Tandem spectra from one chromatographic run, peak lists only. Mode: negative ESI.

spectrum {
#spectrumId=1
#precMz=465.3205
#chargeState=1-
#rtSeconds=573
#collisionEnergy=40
58.9447 <4>
92.9885 <4>
192.9317 <4>
300.9806 <12>
333.3198 <7>
337.1886 <5>
397.3322 <100>
419.3139 <4>
}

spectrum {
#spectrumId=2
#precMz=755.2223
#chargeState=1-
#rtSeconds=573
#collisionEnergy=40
78.9585 <18>
97.0038 <7>
152.9966 <14>
214.8307 <100>
279.2365 <18>
295.2327 <29>
300.9855 <29>
452.5350 <7>
}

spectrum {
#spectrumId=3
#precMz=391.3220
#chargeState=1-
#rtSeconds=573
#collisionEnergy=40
152.9967 <10>
214.8126 <11>
214.8487 <5>
221.7474 <6>
255.2330 <67>
279.2729 <3>
300.9839 <6>
323.2625 <4>
370.9978 <4>
391.3229 <100>
}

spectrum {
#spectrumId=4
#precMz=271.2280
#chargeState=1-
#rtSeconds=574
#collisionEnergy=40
223.2065 <3>
225.2220 <52>
271.2279 <100>
}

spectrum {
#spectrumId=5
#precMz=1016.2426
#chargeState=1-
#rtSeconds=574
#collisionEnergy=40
112.9853 <22>
182.1350 <10>
248.9631 <12>
301.0019 <100>
536.1010 <11>
711.6562 <20>
711.7980 <25>
}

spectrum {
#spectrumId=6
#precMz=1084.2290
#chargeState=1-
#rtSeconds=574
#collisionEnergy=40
112.9851 <19>
207.2308 <9>
300.9857 <100>
712.4929 <25>
950.1309 <9>
}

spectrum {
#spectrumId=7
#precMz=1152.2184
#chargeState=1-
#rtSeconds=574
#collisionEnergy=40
112.9855 <36>
117.9831 <31>
159.2084 <36>
300.9704 <100>
301.0118 <76>
316.9580 <32>
349.1776 <31>
710.6476 <59>
951.8571 <32>
1024.1722 <34>
}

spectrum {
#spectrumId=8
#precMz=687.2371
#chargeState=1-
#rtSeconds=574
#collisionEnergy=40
78.9586 <29>
255.2362 <66>
279.2364 <43>
288.8414 <29>
290.0850 <27>
300.9678 <79>
301.0116 <100>
483.2792 <45>
}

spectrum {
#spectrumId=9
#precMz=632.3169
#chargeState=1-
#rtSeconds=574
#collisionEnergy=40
57.3227 <13>
62.5085 <21>
68.7679 <13>
107.3755 <13>
112.9854 <19>
116.5787 <15>
122.7494 <12>
192.2780 <13>
300.9880 <100>
}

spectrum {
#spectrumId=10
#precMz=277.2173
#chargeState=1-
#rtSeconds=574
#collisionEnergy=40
59.0131 <1>
80.9739 <1>
192.9912 <1>
209.0063 <1>
228.9924 <1>
233.2301 <1>
256.9865 <1>
277.2175 <100>
}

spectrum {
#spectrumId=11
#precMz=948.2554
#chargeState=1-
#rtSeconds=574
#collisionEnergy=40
112.9854 <66>
155.0454 <26>
300.6994 <33>
300.9680 <76>
301.0107 <100>
425.6550 <31>
623.7105 <32>
709.7834 <53>
810.0708 <31>
846.3620 <28>
}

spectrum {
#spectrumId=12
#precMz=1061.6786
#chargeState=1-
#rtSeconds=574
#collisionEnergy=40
218.0687 <11>
251.7661 <13>
281.2511 <18>
300.9951 <100>
480.3143 <15>
506.3287 <11>
629.0838 <14>
710.4252 <22>
710.5616 <22>
739.5425 <11>
}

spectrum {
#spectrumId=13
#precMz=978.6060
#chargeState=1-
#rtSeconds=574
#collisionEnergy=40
70.9526 <8>
222.8183 <9>
255.2362 <34>
279.2379 <11>
301.0018 <100>
483.2801 <24>
714.4282 <28>
714.5658 <17>
831.5101 <13>
}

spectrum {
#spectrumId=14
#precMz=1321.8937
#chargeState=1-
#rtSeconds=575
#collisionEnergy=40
255.2323 <45>
279.2329 <31>
300.9859 <100>
480.3107 <34>
691.3719 <19>
710.8833 <20>
766.5404 <46>
}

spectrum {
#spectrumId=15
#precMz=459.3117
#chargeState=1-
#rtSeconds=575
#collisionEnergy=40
109.0648 <31>
152.9961 <9>
214.1636 <30>
255.2328 <43>
300.9861 <16>
343.3001 <19>
371.3376 <9>
391.2274 <22>
415.3221 <32>
459.3112 <100>
}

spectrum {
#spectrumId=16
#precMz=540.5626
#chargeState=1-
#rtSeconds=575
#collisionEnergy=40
78.9580 <10>
224.0691 <7>
255.2042 <4>
255.2330 <90>
480.3099 <100>
}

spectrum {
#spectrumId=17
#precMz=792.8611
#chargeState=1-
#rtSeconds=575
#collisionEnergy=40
300.9706 <100>
301.0141 <72>
354.3314 <16>
689.5051 <15>
716.7346 <56>
}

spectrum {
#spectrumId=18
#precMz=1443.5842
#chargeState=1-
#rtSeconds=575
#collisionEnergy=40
112.9844 <26>
123.1506 <7>
216.8521 <7>
248.9603 <11>
300.9933 <100>
301.0265 <8>
717.4637 <18>
}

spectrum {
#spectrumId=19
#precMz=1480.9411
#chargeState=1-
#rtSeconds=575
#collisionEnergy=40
159.0035 <19>
221.7563 <28>
255.2326 <90>
300.9609 <77>
301.0213 <75>
301.0739 <18>
480.3095 <100>
524.1443 <22>
717.5681 <25>
}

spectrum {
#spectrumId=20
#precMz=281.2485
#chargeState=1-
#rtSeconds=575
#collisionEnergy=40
240.9891 <1>
260.9992 <1>
281.2488 <100>
}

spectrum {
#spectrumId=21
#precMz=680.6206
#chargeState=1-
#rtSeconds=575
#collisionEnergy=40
94.1176 <7>
223.2083 <8>
300.9673 <41>
301.0117 <52>
337.3487 <38>
383.3557 <15>
680.6204 <100>
}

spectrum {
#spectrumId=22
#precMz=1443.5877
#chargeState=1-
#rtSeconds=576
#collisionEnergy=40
112.9839 <35>
173.1379 <12>
248.9617 <25>
300.9933 <100>
316.9489 <23>
574.9027 <14>
710.0866 <16>
727.4697 <12>
766.2708 <13>
}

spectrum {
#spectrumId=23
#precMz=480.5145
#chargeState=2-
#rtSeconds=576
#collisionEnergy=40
78.9579 <7>
224.0691 <8>
255.2330 <100>
}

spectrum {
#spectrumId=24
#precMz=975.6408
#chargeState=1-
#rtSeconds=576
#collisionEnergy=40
101.9477 <16>
109.9614 <13>
200.8879 <14>
223.1822 <14>
255.2358 <46>
300.9807 <100>
480.3186 <43>
710.3162 <34>
}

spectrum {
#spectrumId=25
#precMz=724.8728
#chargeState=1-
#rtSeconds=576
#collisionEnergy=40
69.8927 <11>
112.9860 <13>
206.8526 <13>
214.2401 <99>
214.2670 <100>
300.9713 <20>
301.0108 <29>
}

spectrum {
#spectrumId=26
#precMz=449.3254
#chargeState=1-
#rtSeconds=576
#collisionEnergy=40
214.2211 <5>
300.9881 <22>
335.3325 <29>
381.2564 <3>
381.3383 <100>
449.3250 <34>
}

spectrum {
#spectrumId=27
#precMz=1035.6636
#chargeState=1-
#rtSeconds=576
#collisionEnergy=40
214.2089 <94>
214.2349 <79>
224.0697 <11>
255.2321 <77>
300.0066 <13>
300.9832 <46>
480.3113 <100>
536.5276 <9>
823.9366 <11>
824.1171 <10>
}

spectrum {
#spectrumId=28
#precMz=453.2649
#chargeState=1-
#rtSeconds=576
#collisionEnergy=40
78.9578 <5>
112.9845 <52>
152.0468 <5>
179.0339 <8>
180.9726 <12>
205.0506 <4>
206.0579 <26>
248.9603 <20>
425.2716 <5>
453.2650 <100>
}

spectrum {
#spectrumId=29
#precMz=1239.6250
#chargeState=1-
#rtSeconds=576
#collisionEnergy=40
112.9844 <100>
180.9725 <14>
248.9598 <20>
300.9825 <41>
391.8565 <9>
}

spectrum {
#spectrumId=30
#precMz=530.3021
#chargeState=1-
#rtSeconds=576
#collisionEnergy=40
78.9579 <10>
224.0690 <9>
255.2333 <100>
300.9937 <26>
305.2524 <4>
480.3102 <90>
}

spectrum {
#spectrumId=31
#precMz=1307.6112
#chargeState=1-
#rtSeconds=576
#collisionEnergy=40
112.9846 <52>
160.8866 <9>
180.9722 <12>
194.2110 <7>
248.2240 <8>
248.9615 <19>
300.9846 <100>
715.5817 <14>
715.7267 <15>
}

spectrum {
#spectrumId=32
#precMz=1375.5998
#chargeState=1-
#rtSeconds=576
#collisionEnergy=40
112.9840 <75>
248.9608 <52>
300.9857 <100>
547.8917 <18>
639.2037 <18>
711.3810 <21>
1197.2063 <18>
}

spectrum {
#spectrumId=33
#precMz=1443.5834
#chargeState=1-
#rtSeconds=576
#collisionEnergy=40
112.9844 <44>
114.0703 <18>
192.7944 <20>
221.7578 <28>
248.9607 <58>
300.9551 <47>
301.0128 <100>
301.0695 <22>
699.3321 <19>
716.7852 <29>
}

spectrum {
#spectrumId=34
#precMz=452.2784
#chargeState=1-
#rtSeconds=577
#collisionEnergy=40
78.9579 <72>
96.9685 <6>
112.9845 <23>
152.9951 <21>
171.0056 <24>
180.9750 <6>
248.9605 <11>
255.2327 <8>
378.2501 <3>
452.2785 <100>
}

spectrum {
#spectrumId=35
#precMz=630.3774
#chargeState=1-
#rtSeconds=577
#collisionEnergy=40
78.9585 <23>
95.0941 <7>
149.0429 <7>
152.9966 <25>
171.1017 <100>
205.0919 <10>
216.2377 <72>
300.9883 <22>
620.9834 <9>
630.3765 <69>
}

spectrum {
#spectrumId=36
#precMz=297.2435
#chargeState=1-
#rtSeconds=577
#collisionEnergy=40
71.0492 <7>
149.0090 <10>
160.9774 <5>
215.7573 <8>
215.7843 <8>
251.2413 <4>
253.2536 <19>
276.9941 <6>
279.2370 <5>
297.2434 <100>
}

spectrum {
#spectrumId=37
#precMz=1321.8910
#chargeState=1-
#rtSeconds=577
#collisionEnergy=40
120.9906 <15>
255.2325 <40>
279.2335 <44>
300.9956 <100>
480.3093 <39>
766.5437 <24>
1177.3345 <20>
}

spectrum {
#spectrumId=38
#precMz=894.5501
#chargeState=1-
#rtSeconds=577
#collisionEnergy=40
93.0933 <24>
177.1424 <21>
300.9805 <100>
389.6680 <21>
428.2666 <22>
503.8162 <20>
695.6208 <24>
827.9114 <23>
}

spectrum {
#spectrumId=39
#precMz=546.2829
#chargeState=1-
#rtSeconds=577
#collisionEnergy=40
68.0963 <6>
70.9114 <5>
88.0803 <6>
152.9961 <6>
213.7929 <100>
281.2491 <35>
300.9747 <18>
330.3482 <6>
474.3672 <6>
478.2926 <32>
}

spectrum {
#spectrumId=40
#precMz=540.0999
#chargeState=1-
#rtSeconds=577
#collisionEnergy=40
78.9579 <16>
152.9961 <3>
168.0437 <4>
224.0716 <7>
255.2331 <80>
301.0027 <11>
480.3098 <100>
}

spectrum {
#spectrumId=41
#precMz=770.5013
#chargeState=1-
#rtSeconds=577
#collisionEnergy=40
59.0132 <8>
78.9584 <10>
140.8459 <6>
152.9962 <9>
213.7563 <100>
238.8500 <6>
279.2369 <22>
280.2393 <8>
300.9998 <26>
509.7478 <6>
}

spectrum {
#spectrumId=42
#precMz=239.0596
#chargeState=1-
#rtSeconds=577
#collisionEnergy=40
74.9895 <6>
91.0209 <7>
102.9557 <22>
190.9941 <3>
214.0042 <7>
214.0250 <8>
214.0466 <3>
223.0047 <5>
223.0280 <100>
}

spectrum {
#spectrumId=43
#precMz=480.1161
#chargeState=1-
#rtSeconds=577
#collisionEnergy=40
78.9579 <13>
168.0424 <3>
224.0694 <7>
255.2330 <100>
}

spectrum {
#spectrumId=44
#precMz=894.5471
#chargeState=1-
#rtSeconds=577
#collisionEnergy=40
77.0957 <19>
112.9855 <39>
221.7434 <38>
300.9873 <100>
301.0438 <22>
595.8481 <21>
818.9590 <26>
}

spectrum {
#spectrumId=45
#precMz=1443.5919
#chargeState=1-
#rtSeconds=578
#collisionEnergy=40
112.9843 <35>
169.0338 <10>
214.9638 <34>
214.9897 <100>
228.1697 <11>
248.9608 <25>
300.9791 <31>
316.9477 <17>
431.5139 <11>
722.5451 <11>
}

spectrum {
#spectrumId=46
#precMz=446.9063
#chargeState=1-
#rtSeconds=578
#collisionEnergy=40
116.0707 <64>
146.9604 <45>
174.9555 <100>
214.1776 <12>
214.2039 <18>
242.9434 <44>
300.9842 <8>
310.9357 <7>
378.3022 <72>
379.3051 <10>
}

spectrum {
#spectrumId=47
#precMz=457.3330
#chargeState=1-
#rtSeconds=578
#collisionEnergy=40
113.0608 <7>
152.9953 <5>
227.1465 <10>
254.9150 <5>
300.9814 <52>
301.0222 <6>
406.2936 <11>
421.3116 <72>
439.3240 <22>
457.3346 <100>
}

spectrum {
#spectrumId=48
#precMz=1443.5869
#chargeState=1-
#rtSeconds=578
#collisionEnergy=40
112.9841 <45>
180.9720 <33>
248.9596 <30>
300.9681 <64>
301.0113 <100>
316.9476 <59>
363.4319 <29>
429.8316 <31>
710.5070 <65>
1039.7340 <31>
}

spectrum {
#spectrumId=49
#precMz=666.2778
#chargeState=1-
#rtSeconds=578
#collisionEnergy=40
74.9593 <19>
100.0995 <20>
184.0418 <55>
217.2236 <100>
217.2501 <84>
300.9881 <45>
560.6251 <24>
}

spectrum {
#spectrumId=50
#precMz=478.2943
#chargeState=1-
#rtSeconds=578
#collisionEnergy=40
78.9585 <17>
140.0125 <7>
152.9966 <12>
196.0404 <14>
219.8327 <21>
253.2203 <4>
281.2487 <100>
301.0023 <6>
410.2440 <5>
478.2958 <56>
}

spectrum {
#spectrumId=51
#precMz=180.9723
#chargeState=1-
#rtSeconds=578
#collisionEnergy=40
89.0233 <3>
112.9845 <100>
}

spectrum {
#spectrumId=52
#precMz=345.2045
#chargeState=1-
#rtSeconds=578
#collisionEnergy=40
215.0242 <21>
277.2176 <100>
301.0097 <4>
345.2049 <67>
}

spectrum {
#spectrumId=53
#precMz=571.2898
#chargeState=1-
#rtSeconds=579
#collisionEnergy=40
78.9579 <32>
145.8452 <6>
152.9950 <35>
232.9150 <7>
241.0147 <25>
255.2332 <48>
300.9854 <18>
571.2899 <100>
}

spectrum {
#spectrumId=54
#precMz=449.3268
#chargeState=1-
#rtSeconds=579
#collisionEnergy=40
74.0242 <11>
143.1193 <13>
228.9193 <8>
255.2344 <8>
300.9612 <14>
301.0033 <40>
335.3326 <34>
381.3377 <100>
429.0010 <10>
449.3243 <47>
}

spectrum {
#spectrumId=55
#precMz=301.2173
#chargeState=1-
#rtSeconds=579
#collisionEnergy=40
112.9853 <2>
164.9288 <4>
232.9859 <1>
240.9903 <2>
250.3109 <1>
252.9924 <2>
261.0001 <2>
281.0106 <2>
284.9958 <1>
301.2175 <100>
}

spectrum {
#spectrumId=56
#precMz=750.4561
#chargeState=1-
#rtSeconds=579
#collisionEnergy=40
72.9400 <37>
81.9659 <41>
109.9341 <39>
176.2097 <42>
178.0085 <43>
219.8116 <38>
300.9993 <100>
}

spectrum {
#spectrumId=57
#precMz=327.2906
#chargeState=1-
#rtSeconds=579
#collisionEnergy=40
102.9486 <5>
146.9392 <4>
190.9310 <4>
240.9917 <3>
281.2879 <3>
283.2664 <2>
284.1532 <2>
300.9986 <21>
306.9843 <3>
327.2908 <100>
}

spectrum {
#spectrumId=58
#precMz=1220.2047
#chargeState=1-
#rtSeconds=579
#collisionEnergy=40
213.9893 <36>
214.0101 <98>
214.0308 <85>
214.0526 <21>
214.1417 <16>
290.1113 <13>
300.9776 <100>
301.0247 <25>
484.9062 <16>
713.1096 <18>
}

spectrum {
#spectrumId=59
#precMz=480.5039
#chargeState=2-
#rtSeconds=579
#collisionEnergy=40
78.9579 <8>
224.0691 <7>
255.2330 <100>
}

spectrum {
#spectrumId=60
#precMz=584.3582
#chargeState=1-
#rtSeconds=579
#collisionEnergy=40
89.0233 <100>
174.9581 <29>
215.1384 <19>
215.1635 <90>
242.9453 <14>
255.2346 <9>
300.9818 <31>
480.3159 <16>
498.1958 <10>
512.1979 <11>
}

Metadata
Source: Triticum aestivum
Acquired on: Thermo Q Exactive HF-X Orbitrap
Preparation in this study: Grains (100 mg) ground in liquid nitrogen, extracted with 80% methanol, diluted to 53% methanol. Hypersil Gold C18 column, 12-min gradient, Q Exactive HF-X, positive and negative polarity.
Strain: Zhoumai 22
Material: grain
Extract: 80% methanol
Method: negative polarity, C18
This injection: chromatography: Reversed phase; Thermo Hypersil GOLD C18 (100 x 2.1mm, 1.9um)
Dataset: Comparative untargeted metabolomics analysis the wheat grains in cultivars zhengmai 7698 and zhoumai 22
